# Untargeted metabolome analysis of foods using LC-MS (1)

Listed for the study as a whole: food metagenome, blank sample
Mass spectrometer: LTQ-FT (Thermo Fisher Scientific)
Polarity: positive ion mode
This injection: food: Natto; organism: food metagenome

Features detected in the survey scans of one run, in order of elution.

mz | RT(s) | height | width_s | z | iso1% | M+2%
1223.974 | 2840 | 2.0e5 | 19 | 1 | 31 | -
699.390 | 2841 | 3.6e5 | 13 | 2 | 43 | -
713.394 | 2841 | 3.1e5 | 13 | 2 | 69 | -
616.835 | 2843 | 3.3e5 | 20 | 2 | 42 | -
789.251 | 2843 | 1.9e5 | 20 | - | - | -
699.140 | 2844 | 3.1e5 | 10 | 2 | 78 | -
431.266 | 2846 | 3.5e5 | 30 | - | - | -
705.347 | 2846 | 2.1e5 | 13 | 1 | 30 | -
609.146 | 2849 | 3.9e5 | 26 | - | - | -
882.532 | 2850 | 4.1e5 | 13 | 1 | 40 | 13
572.349 | 2850 | 2.2e5 | 13 | 1 | 26 | -
639.157 | 2852 | 2.8e5 | 15 | 1 | 38 | -
489.308 | 2852 | 2.4e5 | 29 | - | - | -
1004.515 | 2854 | 2.8e5 | 15 | 1 | 48 | 24
696.375 | 2854 | 1.9e5 | 9 | - | - | -
690.572 | 2856 | 2.1e5 | 8 | - | - | -
1053.639 | 2859 | 7.4e5 | 27 | 1 | 63 | 18
659.363 | 2859 | 3.2e5 | 17 | 1 | 33 | -
690.551 | 2859 | 2.3e5 | 36 | - | - | -
766.451 | 2859 | 2.1e5 | 11 | 1 | 45 | -
527.322 | 2861 | 4.0e5 | 22 | 2 | 56 | -
613.814 | 2861 | 2.0e5 | 10 | - | - | -
695.184 | 2863 | 2.6e5 | 17 | 1 | 43 | -
945.509 | 2864 | 6.0e5 | 16 | 1 | 42 | 18
555.282 | 2864 | 4.0e5 | 15 | 1 | 25 | -
813.465 | 2864 | 3.0e5 | 18 | 1 | 53 | 15
509.280 | 2866 | 1.9e5 | 13 | 1 | 34 | -
426.239 | 2868 | 3.2e5 | 14 | 1 | 26 | -
1209.598 | 2868 | 3.1e5 | 14 | 2 | 150 | -
613.842 | 2868 | 1.9e5 | 11 | - | - | -
1311.628 | 2869 | 6.6e5 | 14 | 1 | 58 | -
1108.067 | 2869 | 3.0e5 | 16 | 1 | 36 | -
690.574 | 2869 | 2.0e5 | 14 | - | - | -
527.824 | 2869 | 2.0e5 | 14 | 2 | 37 | -
613.829 | 2871 | 2.3e5 | 18 | - | - | -
433.113 | 2872 | 3.4e5 | 17 | 1 | 27 | -
921.442 | 2874 | 3.5e5 | 19 | 1 | 56 | 17
449.219 | 2874 | 3.1e5 | 17 | 1 | 31 | -
639.445 | 2875 | 3.8e5 | 14 | 1 | 30 | -
613.858 | 2875 | 2.3e5 | 14 | - | - | -
431.266 | 2877 | 3.4e5 | 15 | - | - | -
988.555 | 2877 | 3.0e5 | 26 | - | - | -
690.590 | 2879 | 2.3e5 | 11 | - | - | -
743.327 | 2881 | 2.7e5 | 18 | 1 | 36 | -
989.559 | 2881 | 1.9e5 | 28 | 1 | 29 | -
521.334 | 2883 | 2.3e5 | 20 | 1 | 42 | -
1032.041 | 2883 | 2.0e5 | 20 | 2 | 107 | -
457.339 | 2884 | 7.9e5 | 20 | 1 | 19 | -
1253.625 | 2884 | 3.0e5 | 13 | 1 | 70 | 33
491.324 | 2884 | 2.8e5 | 15 | 1 | 32 | -
774.385 | 2886 | 2.0e5 | 18 | - | - | -
554.392 | 2887 | 3.6e5 | 18 | 1 | 24 | -
942.556 | 2887 | 2.4e5 | 12 | 1 | 66 | -
613.839 | 2887 | 2.2e5 | 12 | - | - | -
777.449 | 2887 | 2.2e5 | 9 | - | - | -
792.399 | 2889 | 7.1e5 | 14 | 1 | 39 | 8
514.285 | 2890 | 3.2e5 | 26 | 1 | 21 | -
826.437 | 2892 | 2.4e5 | 13 | 1 | 35 | -
975.520 | 2894 | 6.9e5 | 17 | 1 | 46 | 16
1312.131 | 2894 | 2.1e5 | 17 | 1 | 55 | -
924.580 | 2895 | 5.7e5 | 11 | 1 | 46 | 13
690.581 | 2895 | 2.1e5 | 16 | - | - | -
613.852 | 2895 | 2.1e5 | 16 | - | - | -
426.239 | 2895 | 1.9e5 | 16 | 1 | 28 | -
542.392 | 2897 | 7.7e5 | 13 | 1 | 25 | -
727.900 | 2897 | 3.5e5 | 13 | 2 | 87 | -
245.129 | 2897 | 2.8e5 | 20 | 1 | 21 | -
1077.552 | 2898 | 6.2e5 | 14 | 1 | 52 | 20
1121.581 | 2900 | 3.5e5 | 14 | 1 | 58 | 21
597.286 | 2900 | 3.1e5 | 13 | 2 | 58 | -
388.223 | 2900 | 2.3e5 | 12 | 1 | 21 | -
690.598 | 2900 | 2.0e5 | 6 | - | - | -
613.866 | 2900 | 1.9e5 | 8 | - | - | -
489.308 | 2902 | 2.6e5 | 23 | 1 | 28 | -
511.292 | 2903 | 2.0e5 | 15 | 1 | 32 | -
864.438 | 2905 | 3.4e5 | 18 | 1 | 47 | 14
580.317 | 2906 | 5.4e5 | 12 | 1 | 25 | -
573.272 | 2906 | 3.4e5 | 15 | 1 | 34 | -
690.552 | 2909 | 2.3e5 | 9 | - | - | -
613.827 | 2909 | 2.2e5 | 12 | - | - | -
606.387 | 2909 | 1.9e5 | 15 | 1 | 37 | -
717.319 | 2912 | 4.5e5 | 12 | 1 | 35 | -
431.266 | 2916 | 7.1e5 | 14 | 1 | 23 | -
913.541 | 2916 | 4.7e5 | 12 | 1 | 49 | 15
613.859 | 2916 | 2.2e5 | 9 | - | - | -
690.564 | 2918 | 2.2e5 | 15 | - | - | -
1042.550 | 2919 | 2.1e5 | 9 | - | - | -
690.579 | 2919 | 2.1e5 | 16 | - | - | -
613.850 | 2919 | 2.0e5 | 12 | - | - | -
1237.627 | 2921 | 4.9e5 | 14 | 1 | 61 | 29
588.380 | 2922 | 1.9e5 | 14 | 1 | 26 | -
593.255 | 2924 | 3.4e5 | 13 | 1 | 28 | -
428.312 | 2924 | 3.1e5 | 34 | 1 | 22 | -
1027.645 | 2924 | 2.8e5 | 13 | 1 | 45 | -
556.408 | 2924 | 2.1e5 | 18 | 1 | 33 | -
975.960 | 2927 | 4.6e5 | 13 | 2 | 109 | -
519.246 | 2929 | 2.0e5 | 22 | 1 | 34 | -
926.434 | 2931 | 7.6e5 | 18 | 1 | 22 | -
926.768 | 2931 | 5.6e5 | 27 | 1 | 12 | -
497.276 | 2931 | 4.3e5 | 13 | 1 | 29 | -
